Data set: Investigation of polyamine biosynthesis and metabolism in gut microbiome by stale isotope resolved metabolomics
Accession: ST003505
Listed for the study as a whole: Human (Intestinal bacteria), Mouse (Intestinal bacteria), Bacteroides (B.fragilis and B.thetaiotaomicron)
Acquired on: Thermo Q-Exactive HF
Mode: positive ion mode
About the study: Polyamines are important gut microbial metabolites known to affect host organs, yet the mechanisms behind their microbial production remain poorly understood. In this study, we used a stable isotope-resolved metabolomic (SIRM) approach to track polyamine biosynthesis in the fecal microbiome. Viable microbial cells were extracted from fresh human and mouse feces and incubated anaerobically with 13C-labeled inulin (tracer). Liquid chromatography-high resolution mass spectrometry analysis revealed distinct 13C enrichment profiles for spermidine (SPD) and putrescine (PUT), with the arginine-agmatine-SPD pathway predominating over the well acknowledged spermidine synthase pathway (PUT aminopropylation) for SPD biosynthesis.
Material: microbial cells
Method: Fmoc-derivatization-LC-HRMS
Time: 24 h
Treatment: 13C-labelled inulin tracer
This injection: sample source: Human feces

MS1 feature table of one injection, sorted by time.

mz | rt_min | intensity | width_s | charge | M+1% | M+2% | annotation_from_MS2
116.034 | 8.54 | 3.0e7 | 2 | - | - | - |
160.024 | 8.58 | 3.3e6 | 8 | - | - | - |
294.112 | 8.59 | 4.0e6 | 7 | - | - | - |
401.170 | 8.59 | 3.7e6 | 11 | 1 | 34 | - |
370.128 | 8.60 | 1.2e9 | 8 | 1 | 22 | 3 |
179.085 | 8.60 | 7.8e8 | 8 | 1 | 16 | 1 |
115.039 | 8.60 | 6.9e8 | 8 | 1 | 5 | 1 | C5H7O3+
192.050 | 8.60 | 2.6e8 | 8 | 1 | 6 | 1 | C6H10NO6+
387.154 | 8.60 | 1.4e8 | 9 | 1 | 21 | - | C20H23N2O6+
148.060 | 8.60 | 1.0e8 | 8 | 1 | 6 | - | C5H10NO4+
326.138 | 8.60 | 5.4e7 | 8 | 1 | 20 | - | C19H20NO4+
116.034 | 8.60 | 5.1e7 | 4 | 1 | 5 | - |
392.110 | 8.60 | 4.6e7 | 14 | 1 | 24 | 3 |
87.044 | 8.60 | 3.0e7 | 4 | - | - | - |
178.077 | 8.60 | 2.5e7 | 7 | - | - | - |
415.186 | 8.60 | 2.5e7 | 9 | 1 | 24 | - |
739.248 | 8.60 | 1.4e7 | 7 | - | - | - |
87.045 | 8.62 | 2.8e7 | 3 | 1 | 7 | - |
740.252 | 8.62 | 7.3e6 | 6 | 1 | 27 | - |
370.152 | 8.62 | 7.0e6 | 8 | - | - | - |
389.160 | 8.62 | 5.2e6 | 8 | 1 | 15 | - |
115.043 | 8.63 | 4.4e6 | 4 | - | - | - |
116.034 | 8.64 | 4.3e7 | 3 | - | - | - |
107.049 | 8.69 | 1.1e7 | 3 | - | - | - |
99.081 | 8.69 | 6.8e6 | 6 | - | - | - |
116.034 | 8.69 | 1.8e7 | 2 | - | - | - |
87.045 | 8.70 | 1.3e7 | 4 | - | - | - |
408.083 | 8.70 | 5.7e6 | 16 | 1 | 28 | 7 |
195.080 | 8.71 | 7.9e6 | 6 | 1 | 15 | - | C14H11O+
107.049 | 8.72 | 1.1e7 | 1 | - | - | - |
101.060 | 8.72 | 5.0e6 | 2 | - | - | - |
153.127 | 8.73 | 3.1e6 | 59 | - | - | - |
101.060 | 8.77 | 5.3e6 | 3 | - | - | - |
372.125 | 8.82 | 8.5e6 | 5 | 1 | 24 | 5 |
150.058 | 8.82 | 5.2e6 | 5 | 1 | 6 | - |
107.049 | 8.82 | 1.1e7 | 126 | - | - | - |
99.081 | 8.84 | 7.0e6 | 12 | - | - | - |
432.237 | 8.89 | 1.6e7 | 7 | 1 | 26 | 5 |
119.086 | 8.89 | 5.4e6 | 7 | 1 | 11 | - |
460.269 | 8.89 | 5.3e6 | 6 | - | - | - |
